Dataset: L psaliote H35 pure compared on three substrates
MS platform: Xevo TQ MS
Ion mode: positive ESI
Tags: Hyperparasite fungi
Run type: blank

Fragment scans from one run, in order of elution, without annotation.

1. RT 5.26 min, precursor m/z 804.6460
623.4922	999
745.4711	988
621.4901	829
747.5039	561
621.4597	498
622.4734	441
622.5018	349
679.6538	339
746.4614	333
696.2685	302
621.5176	302
409.2120	296
599.4976	270
146.9828	243
95.0887	240
601.5023	234
543.3386	221
624.5152	209
622.5295	208
602.5220	206
748.4984	205
746.4913	196
289.1263	191
689.3884	187
623.5258	186
676.3652	184
409.0240	178
550.8633	171
427.2223	168
382.1362	162
616.1868	162
464.2577	159
392.7292	156
642.6777	149
330.2115	143
502.3204	143

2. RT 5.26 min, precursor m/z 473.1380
473.1436	999
429.1254	713
385.0882	440
281.0913	363
429.1086	342
341.0635	327
149.0211	245
434.2219	179
149.0418	159
431.2335	151
411.9227	140
270.1126	135
193.0544	132
381.1363	129
285.1071	126
433.2995	126
337.7367	118
430.7409	112
432.2285	111
280.1037	110
297.0407	110
369.7402	110
429.2729	110
308.9201	104
434.1778	104
226.1882	99
391.0220	93
362.1072	91
374.9907	91
335.1350	88
426.1540	88
372.8337	85
386.0933	85
397.0476	85
421.1791	85
430.1124	85

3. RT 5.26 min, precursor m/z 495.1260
495.1208	999
480.3589	312
237.1036	277
381.1325	229
289.0649	212
461.3168	199
272.9370	192
409.4220	192
467.0060	172
236.1489	171
452.3849	165
94.0747	155
212.0889	152
287.0116	152
479.4913	148
236.1616	145
217.1101	135
271.0594	131
351.0774	131
478.3409	111
96.0865	108
173.0807	108
325.9620	105
344.8917	105
454.2435	105
433.3612	102
186.0092	101
229.8615	98
317.1673	98
378.9288	98
453.3370	97
199.0925	94
289.0098	94
486.3200	94

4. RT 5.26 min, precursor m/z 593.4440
295.1764	999
513.3000	805
267.1836	799
576.4113	796
556.2963	759
511.3187	682
305.0690	639
524.1151	639
295.1525	621
236.1653	611
309.2101	602
397.0421	574
466.2527	574
406.7310	565
547.1992	565
225.1294	547
514.2979	537
268.1024	528
475.1701	528
490.3114	519
417.2909	509
555.3018	503
337.1964	491
554.2750	491
96.0854	481
245.1011	481
297.1956	481
575.4045	435
575.4210	431
145.1087	430
251.1891	417
510.3484	410
282.9905	407
443.1237	407
508.2278	398
352.1783	389

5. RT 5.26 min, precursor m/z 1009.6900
626.9583	999
616.5325	776
804.3060	752
249.1070	694
634.1517	659
412.9269	635
666.5180	564
758.3160	529
121.1029	505
390.4351	470
756.6738	447
551.5970	423
207.1276	411
198.1023	376
633.0280	376
760.6817	376
93.0702	365
626.1575	365
853.4616	365
448.1862	353
652.4053	353
135.0440	341
184.0722	341
201.0916	341
535.9751	341
699.0487	341
553.5668	329
391.1225	317
430.1989	317
546.5952	317
663.5538	317
756.5617	317
232.0649	306
283.0139	306
862.3972	306
503.3464	294

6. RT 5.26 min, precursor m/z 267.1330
230.0434	999
187.8693	686
207.1184	552
249.1301	539
267.1295	429
194.1036	423
239.1550	379
239.1786	308
186.9100	288
251.1728	251
183.1138	239
249.1688	239
171.1225	221
226.1576	215
227.1515	208
226.9397	196
182.1090	189
185.0155	184
192.0374	183
229.2408	178
197.1096	164
191.9187	159
199.1494	153
189.0500	147
196.1747	147
228.1432	147
121.9583	141
197.0895	141
169.9671	135
221.0960	135
157.9939	129
214.1334	129
237.1222	129
138.0240	127
265.1588	123

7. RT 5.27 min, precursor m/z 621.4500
213.0679	999
221.1254	933
394.0163	933
367.1939	806
583.4333	673
587.4014	636
113.0747	551
313.1527	543
335.1715	458
314.1456	433
518.0999	424
283.1628	399
307.1658	399
412.8610	399
299.2465	365
105.1103	356
380.1042	356
173.0794	348
217.1082	348
581.3627	348
588.1710	339
261.1819	331
484.3475	331
519.1706	331
468.1386	322
581.9961	314
282.9890	313
176.0733	305
523.1915	305
527.9651	305
541.3562	297
363.8682	288
414.1205	280
582.1966	280
607.4470	280
196.1253	271

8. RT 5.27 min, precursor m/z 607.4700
607.4722	999
144.0976	875
589.4108	784
279.1664	752
309.1035	680
277.1646	655
309.0866	649
526.3159	635
437.1809	596
249.1231	545
277.1501	531
295.1719	512
252.1642	486
265.1137	441
310.1815	386
394.2736	382
252.1769	370
591.4036	369
123.0849	356
499.0823	356
143.0840	350
294.1457	350
295.1576	331
443.0822	324
556.3989	324
326.9344	318
352.1892	318
149.0258	305
551.1208	305
575.3931	292
265.0673	285
551.2037	285
255.0603	279
293.1519	279
355.0866	272
137.0013	272

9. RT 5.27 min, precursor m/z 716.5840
575.5003	999
576.4963	358
672.5073	286
677.4084	150
577.5155	111
184.0761	107
514.3167	90
308.2786	84
572.9307	83
638.3392	83
334.1703	77
578.5201	77
617.2578	72
620.4720	72
678.4462	63
576.5427	63
339.1389	62
442.2298	62
679.4451	60
676.1417	59
672.4792	59
230.0432	55
377.3113	53
574.4697	52
690.4444	50
675.2258	50
141.0716	49
309.2997	49
511.9218	49
668.2617	49
701.3209	49
575.9492	45
618.5168	45
699.5330	41
647.6278	40
175.0427	38

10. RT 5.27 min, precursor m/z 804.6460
621.4822	999
622.4870	470
745.4931	418
748.5026	418
623.4976	401
747.5002	278
746.4716	233
746.5483	184
155.0752	175
622.4629	173
691.4525	168
289.1208	160
599.5038	151
602.2957	148
184.0711	141
365.1243	141
441.2953	129
624.5118	125
614.6403	120
510.1376	117
600.4946	112
504.3360	105
601.5063	100
409.2041	100
763.5709	99
514.2122	95
344.2087	92
502.3292	87
223.9587	79
621.6991	79
223.1141	77
432.1863	76
525.2900	76
724.1277	75
420.1220	73
748.7325	73

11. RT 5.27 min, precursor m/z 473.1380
385.0880	999
473.1324	819
429.1032	558
193.0509	467
429.1271	384
431.2336	358
160.0741	334
272.7833	304
307.1083	271
391.0835	266
324.9521	260
341.0522	246
379.1271	244
160.0831	241
430.1160	233
467.1706	223
363.1689	217
263.0808	212
416.2988	212
219.0641	206
363.1170	174
366.9077	174
217.1061	163
386.0941	163
393.7294	163
326.8192	157
344.7447	152
411.1161	152
363.1962	147
375.1495	147
413.1263	147
457.3265	147
408.1335	141
320.0040	136
344.8061	136
346.1709	136

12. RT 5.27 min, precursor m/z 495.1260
495.1224	999
480.3678	519
186.0844	421
177.0520	411
137.0950	406
412.1313	395
281.0348	395
341.0954	378
215.8918	350
236.1506	335
415.9626	333
208.9161	299
354.1173	293
425.2619	282
296.1750	276
184.0804	271
432.8337	269
89.0609	265
453.2805	250
280.7637	248
438.7527	248
478.3296	236
320.0866	225
395.3292	225
272.0596	209
398.2072	209
333.1577	203
188.8749	202
184.0690	202
233.0626	197
95.0852	186
457.3259	186
111.0470	180
414.0741	180

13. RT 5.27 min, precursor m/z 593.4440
295.1656	999
523.2643	732
309.1930	724
554.3221	689
554.2882	680
267.1829	669
557.4108	642
513.3021	630
556.3138	622
386.1884	567
513.1738	557
292.1650	519
493.2318	496
503.3736	456
85.0304	417
195.1105	409
512.3193	409
295.9508	401
572.3127	398
548.0969	393
115.0756	386
311.1607	378
514.1917	370
555.1439	370
546.3204	354
313.1786	346
185.0525	338
249.1273	338
339.2988	338
507.7584	338
531.3121	338
556.2983	321
251.1851	315
548.1774	315
566.4126	315
145.1041	307

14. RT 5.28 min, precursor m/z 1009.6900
775.9547	999
696.6107	732
760.8359	523
609.3861	418
989.3577	360
304.0573	261
167.0885	244
614.4147	232
966.7343	221
184.0736	209
619.9381	209
655.1758	209
766.4129	209
669.1202	203
994.3096	203
403.2877	197
991.0812	197
429.0300	192
712.1793	186
793.2022	186
591.6692	174
621.2797	174
787.5101	174
540.1846	168
233.1320	163
650.0072	163
760.2544	163
970.6452	163
696.3899	157
649.4639	151
971.5805	151
577.8200	145
651.1042	145
763.2282	145
966.6059	145
302.1472	139

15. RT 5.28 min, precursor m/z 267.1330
187.8690	999
209.1302	744
267.1315	669
228.2276	647
207.1140	591
229.2354	448
228.2390	432
150.0667	408
222.0552	392
178.0825	376
169.1007	328
159.1104	312
237.1204	304
179.0651	296
239.1849	296
83.0861	295
109.1051	272
155.0831	264
80.0533	256
148.9966	256
180.8773	232
224.0607	224
144.0856	208
193.0536	200
210.1336	199
139.0633	192
152.9014	192
117.0239	184
124.8722	184
192.9725	184

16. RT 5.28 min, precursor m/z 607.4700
370.2222	999
249.1647	847
277.1573	799
413.3813	768
315.1631	685
355.0699	685
589.4285	665
226.0444	628
538.3323	590
119.0837	582
605.3338	580
281.0996	561
428.2102	561
589.4076	557
327.1876	542
137.1234	514
221.0939	476
294.1562	476
311.0755	476
163.1150	466
229.1302	466
105.0702	447
591.4300	447
221.1411	438
195.1177	428
186.0786	400
480.9119	400
264.2436	390
521.3973	390
528.6032	390
327.8949	381
448.1490	381
144.0900	361
264.3180	352
460.1747	352
499.1645	352

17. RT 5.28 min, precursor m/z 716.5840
575.5005	999
576.5009	253
577.5103	248
672.5002	138
518.3924	92
611.3467	71
339.2656	68
265.0714	62
677.4441	62
184.0739	59
673.4977	56
105.0732	48
578.3418	43
592.3291	42
275.0724	41
253.0349	40
402.1089	40
513.3105	40
678.4421	40
126.0425	39
183.1274	39
628.3932	39
351.1263	38
660.4413	36
587.1511	36
292.0971	34
502.3268	34
578.5154	33
265.1612	33
152.0686	32
564.2822	32
67.0525	31
543.0835	31
646.3738	31
684.4764	30
523.4630	29

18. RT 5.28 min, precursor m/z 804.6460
621.4846	999
745.4715	789
747.4830	413
624.5009	250
622.4834	247
599.5054	243
623.5070	221
746.4985	181
505.2341	178
600.4932	170
400.3075	159
502.3360	149
618.4063	140
746.4681	129
763.5776	127
694.4318	123
289.1070	118
601.5100	117
289.1218	113
146.9839	111
788.2834	108
623.4777	107
603.9675	104
764.5865	104
718.8688	101
783.4474	98
761.0932	96
605.4285	92
723.3831	92
289.1342	89
670.8868	86
163.1446	80
722.4017	79
748.4808	79
505.2184	78
714.1641	77

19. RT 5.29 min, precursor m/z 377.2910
251.1790	999
293.2249	956
183.1190	707
252.1844	480
253.1921	416
294.2291	375
250.1677	302
308.2319	251
335.1572	225
325.9242	217
157.1044	214
213.1605	213
145.1024	205
223.1477	191
209.1283	183
235.1492	178
350.1197	171
245.8168	164
81.0646	162
225.1731	159
120.1340	158
365.3210	158
197.1322	157
225.1583	155
237.1618	153
175.1455	151
211.1462	150
201.1679	138
277.9028	132
159.1225	131
155.0842	130
265.1874	130
308.2461	129
307.2299	126
199.1473	123
239.1758	123

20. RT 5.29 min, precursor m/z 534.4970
276.2664	999
262.2528	674
277.2669	378
495.1285	224
225.0095	221
517.4830	171
271.0131	161
105.0704	161
95.0886	154
294.2835	146
259.2580	136
245.2238	127
413.2384	122
258.2447	120
516.4722	107
453.7896	99
259.2428	98
196.9797	92
455.0834	84
147.1182	81
254.2468	80
280.2673	79
398.1694	75
518.4916	70
441.2223	68
246.2301	67
108.0758	64
326.3161	63
495.3403	62
361.7960	60
455.1083	59
378.1152	58
462.2505	57
361.8957	56
318.7946	56
272.0257	55

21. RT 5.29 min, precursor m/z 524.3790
184.0734	999
524.3718	639
506.3612	221
104.1094	180
507.3436	117
494.3169	81
341.3033	77
522.5182	77
285.2966	74
104.1004	64
257.2643	61
174.0586	49
124.9958	44
247.1799	44
262.2533	44
509.1409	43
443.1679	43
268.0606	42
308.0882	36
507.1909	35
162.0577	34
511.2078	33
185.0739	32
519.2598	31
482.4833	31
413.3710	30
482.3422	29
400.0439	28
295.9915	27
174.0470	26
481.1573	26
447.2824	25
276.2675	25
354.0718	25
433.8651	24
510.4472	24

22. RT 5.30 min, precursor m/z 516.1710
276.2700	999
262.2517	557
334.1571	306
277.2706	303
499.1895	196
498.1851	188
332.1490	149
176.0757	121
335.1657	118
193.0968	116
492.3699	113
498.4778	94
175.0888	90
93.0735	89
406.1019	84
409.1363	83
443.1631	82
334.1736	82
264.2592	81
376.1306	80
417.0522	69
259.2433	69
286.1306	68
263.2527	67
91.0584	63
238.9621	61
162.0082	59
372.4495	58
368.8282	56
437.2628	56
471.1895	54
207.0382	51
202.0867	49
133.1001	48
147.9984	48
177.0899	48

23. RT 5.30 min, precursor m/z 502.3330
502.3301	999
196.9797	54
225.0073	46
443.2464	45
319.1914	35
486.5387	33
309.1080	32
243.0220	32
187.1480	26
404.2372	24
463.3417	23
137.1275	22
243.0327	22
385.8842	20
460.1180	20
475.2721	19
495.2334	19
317.1660	16
437.0409	15
267.2840	13
428.1876	13
458.2612	13
147.1127	13
385.2041	12
215.1148	12
266.2672	12
416.9741	12
445.2515	12
149.0166	12
338.1377	12

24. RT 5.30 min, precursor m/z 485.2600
485.2630	999
337.2747	418
148.9959	286
445.3708	150
362.8999	145
174.0535	138
175.1539	133
263.2370	120
338.2872	117
359.2473	109
236.0633	95
207.0634	88
280.0894	82
395.3820	82
443.3312	80
162.0586	76
147.1182	72
447.2764	71
315.7940	65
445.3029	65
279.2387	61
360.9484	58
399.9846	58
191.0738	57
399.2580	56
197.0422	54
364.9810	53
312.7665	52
393.0383	52
453.8484	51
279.9633	50
445.1485	50
377.2741	49
218.0363	48
360.2641	47
373.1968	47

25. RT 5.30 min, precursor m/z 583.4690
567.5513	999
566.5464	969
300.2922	733
149.0936	683
264.2639	656
300.2798	621
503.2700	616
145.0617	591
284.2882	506
566.5681	460
184.0666	439
282.2778	433
425.0941	359
483.0891	350
465.8558	346
375.2484	337
318.2948	324
201.1148	319
277.1625	288
239.1423	287
181.1006	284
295.1682	275
327.3131	275
551.3914	271
267.1667	262
504.2719	235
243.1786	231
530.3598	226
225.1595	224
253.1619	222
225.1308	217
242.9419	213
129.0733	208
235.1513	208
430.8781	208
215.0968	200

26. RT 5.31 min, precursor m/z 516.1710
262.2531	999
276.2678	636
277.2743	212
176.0678	181
334.1555	157
259.2412	148
474.3588	146
175.0860	139
185.0044	132
445.0927	124
498.1866	117
470.1959	106
507.2382	106
332.1430	95
263.2563	92
278.0982	86
498.2316	77
280.2610	75
162.0077	73
477.0776	66
326.1174	60
363.1675	60
335.0211	59
470.3410	58
470.3933	57
335.1663	57
389.3272	52
250.2503	49
286.1369	49
447.1046	48
192.0236	47
119.0868	43
245.2234	42
181.9976	41
204.0949	41
234.2227	41

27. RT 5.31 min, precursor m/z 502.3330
502.3281	999
443.2447	110
443.2676	51
266.2825	39
86.0985	38
469.3301	32
196.9762	32
461.8342	32
67.0567	30
462.8575	28
463.3543	28
337.9844	28
196.9861	27
461.3281	26
483.1703	23
319.1976	21
463.3229	21
382.1436	20
455.1827	20
280.1365	20
414.2389	18
233.2294	18
463.1000	18
431.2022	17
225.0093	16
306.0396	15
444.2622	15
243.1767	14
455.2265	14
487.2380	14
214.9935	14
240.1082	14
441.2167	14
446.1350	14

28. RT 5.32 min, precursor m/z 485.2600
485.2560	999
337.2726	590
306.9677	167
338.2745	131
467.4461	114
149.0032	106
319.1292	102
359.2494	95
392.1472	68
104.1100	65
368.8049	65
148.9940	60
319.2005	54
360.2452	54
424.1211	50
314.8049	46
360.9545	46
401.9971	45
176.9899	44
446.3821	44
373.1148	41
439.2202	41
177.1645	39
446.1358	39
339.2884	36
361.9191	36
173.0685	35
445.3535	35
91.0536	33
136.0441	31
160.0131	31
366.0810	31
371.2010	31
411.2976	31
350.0514	30
379.1750	30

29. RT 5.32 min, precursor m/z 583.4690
566.5471	999
567.5601	364
264.2647	220
282.2793	189
300.2909	165
500.2611	156
270.2863	152
564.2419	143
568.3990	140
295.1694	132
254.1210	122
567.4272	121
551.4142	119
575.0672	118
81.0708	115
318.3042	107
548.5493	94
252.2682	90
509.3188	90
231.1089	84
249.1701	84
208.1201	80
301.2821	78
546.1093	78
180.0318	74
546.1868	74
223.1048	71
577.3123	67
565.8043	66
157.0981	64
389.1021	63
562.7447	63
95.0821	62
454.6635	62
477.0932	62
133.1050	60

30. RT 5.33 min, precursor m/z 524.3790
184.0736	999
506.3577	304
185.0766	154
494.0918	98
174.0538	92
341.3124	80
257.2662	73
507.3593	68
86.0973	65
485.4065	65
104.1090	65
358.1711	57
262.2484	56
256.2632	54
166.0591	49
472.8599	49
504.3056	47
245.1062	46
342.1666	46
124.9977	44
522.5363	43
442.3302	42
424.7800	36
488.5081	35
437.7773	34
238.9881	33
186.0792	32
276.2758	32
146.0547	31
227.0891	30
264.2196	30
359.0324	30
440.0632	30
506.5280	30

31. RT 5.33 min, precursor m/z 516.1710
262.2524	999
276.2678	954
176.0700	252
334.1642	227
499.2038	188
259.2419	187
193.0983	162
263.2652	148
498.1745	146
452.8455	119
335.1740	118
332.1392	115
175.0937	113
277.2738	103
335.1603	101
470.1893	96
263.2501	95
474.3617	90
288.1500	73
475.3033	71
432.3242	67
147.1150	65
224.0466	65
499.1723	65
160.0771	64
245.2239	64
347.2462	63
402.1208	62
119.0878	60
335.0081	59
309.0937	57
175.0768	57
265.0785	56
284.1178	55
385.2601	55
501.3404	53

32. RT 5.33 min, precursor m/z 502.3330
502.3283	999
443.2581	104
266.2867	86
196.9784	72
225.0070	54
462.2919	39
243.0204	38
166.0598	34
340.3257	34
271.2092	33
412.3687	33
266.2698	33
212.1514	29
245.1841	29
445.2541	27
427.1787	26
321.9459	25
135.1154	24
460.1600	24
317.0735	24
487.2438	23
131.0801	22
448.8378	22
190.0830	22
374.2358	22
421.1397	21
446.2871	21
387.3117	20
237.1270	19
347.1162	19
459.8765	19
373.1052	19
462.0701	18
483.2182	17
147.1161	16
195.1109	16

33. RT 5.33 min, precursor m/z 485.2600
485.2652	999
337.2728	495
148.9962	240
322.0943	163
411.1957	141
191.0796	112
264.9015	104
429.3338	91
365.1387	86
338.2779	79
445.3125	76
445.3810	73
483.3829	71
108.0544	63
163.1578	59
286.1414	56
364.9631	56
455.8773	55
336.1788	54
361.1089	54
415.2275	54
471.1179	52
99.0487	51
160.0827	51
359.2501	47
468.1201	46
241.0020	45
341.1494	45
468.3776	45
406.2057	43
254.9638	41
173.0705	38
160.0744	38
175.1405	37
406.4284	36
193.1021	34

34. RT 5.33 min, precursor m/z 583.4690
566.5481	999
282.2820	558
404.2065	300
274.1143	193
295.1696	150
377.1301	146
546.2874	137
551.4034	133
567.5438	130
318.3147	127
525.4335	125
278.1616	118
267.1834	117
513.8693	116
548.5379	114
350.7250	110
296.1696	105
533.3919	103
309.1898	101
316.0289	101
300.2887	99
498.8301	97
394.9650	92
108.0441	88
229.1316	88
354.9998	88
511.2290	86
253.1507	84
489.2943	84
291.2592	82
251.1837	79
453.3792	79
531.5265	79
319.0697	77
323.1624	77
504.1266	77

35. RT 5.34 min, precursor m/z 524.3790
184.0733	999
104.1072	361
174.0558	267
256.2604	166
506.3569	162
124.9992	115
185.0775	103
506.3336	102
257.2698	92
522.5231	85
214.0506	78
79.0529	72
86.0958	71
257.2569	65
507.3503	61
386.1653	61
262.2412	60
276.2696	60
341.2995	59
422.3956	59
485.3085	55
469.2205	55
507.3693	54
326.0011	52
369.0974	52
267.2772	51
469.5035	51
487.2243	51
282.0673	46
437.1080	46
187.0817	45
266.2863	45
285.3015	44
268.2900	41
371.8011	41
508.3583	40

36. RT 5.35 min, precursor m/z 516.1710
276.2666	999
262.2535	637
334.1570	181
277.2722	177
335.1658	148
474.3571	138
175.0873	100
499.1974	94
500.4778	94
263.2589	93
176.0678	89
259.2394	86
245.2220	85
498.1873	81
470.1866	75
193.0953	67
286.1229	62
259.2562	60
202.0546	51
215.9403	51
335.1816	51
272.2567	48
139.0107	48
295.0800	46
105.0695	45
193.0509	42
437.6511	42
245.2416	42
479.3109	40
133.0990	40
397.7006	40
161.1263	38
285.1245	37
385.0891	37
477.3345	37
327.1427	35

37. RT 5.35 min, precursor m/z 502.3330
502.3256	999
266.2814	121
443.2523	95
86.1008	80
196.9765	78
455.1930	66
483.8614	57
381.1219	53
243.0176	49
81.0761	41
463.3104	41
394.9876	40
257.2770	39
419.1069	39
383.1626	29
253.0828	28
382.8608	24
259.1537	23
445.2625	23
95.0867	22
294.0554	22
442.1399	21
462.8645	20
247.9579	19
249.2579	19
282.0709	19
335.1693	19
320.1130	18
386.1583	17
422.1440	17
463.1056	17
342.1949	17
366.0634	17

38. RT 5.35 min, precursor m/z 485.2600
485.2621	999
337.2727	217
148.9985	106
359.2599	79
403.1257	65
445.8947	64
469.1271	57
331.9680	46
381.1869	45
173.0688	42
175.1557	41
444.8834	39
86.0969	37
124.1205	37
279.9672	37
338.2720	37
386.9636	37
209.1475	36
362.1092	36
102.1310	34
377.2588	34
465.1201	34
177.0733	33
445.3073	32
243.1372	31
414.0818	31
446.3882	29
319.9534	28
248.9858	27
256.8231	26
149.0271	26
263.2376	25
156.9939	24
170.0697	24
405.9804	24
439.9967	24

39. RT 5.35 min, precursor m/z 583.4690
566.5518	999
239.1811	208
282.2742	170
199.0649	163
551.4114	128
583.4628	120
497.3380	114
225.1215	108
504.3051	107
318.2922	96
330.2376	96
309.1781	95
524.0620	94
462.8807	84
565.4174	82
265.2658	77
567.5486	77
367.1945	76
559.1785	72
465.1522	66
544.2834	66
548.5345	65
564.0056	62
169.0976	61
281.1890	58
451.8193	58
419.7667	57
244.0959	54
309.2260	53
564.0439	53
281.1596	50
413.3738	50
443.1738	50
406.7033	49
475.3082	49
219.1232	48

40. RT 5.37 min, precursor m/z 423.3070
298.1914	999
299.1925	216
283.1694	198
299.2054	99
244.1432	88
203.1083	83
297.1832	83
130.0785	81
171.0742	80
284.1676	74
354.2506	69
391.3035	64
267.1687	61
407.0454	57
299.2325	54
229.1195	52
243.1371	49
270.0450	46
303.2214	43
183.1140	41
256.2327	41
267.3257	38
195.1224	38
292.9738	37
149.0985	36
366.8553	35
297.2280	30
346.1430	30
421.3280	30
358.0617	27
85.0636	26
185.0956	25
189.1665	25
405.3121	25
86.0674	24
204.1159	24
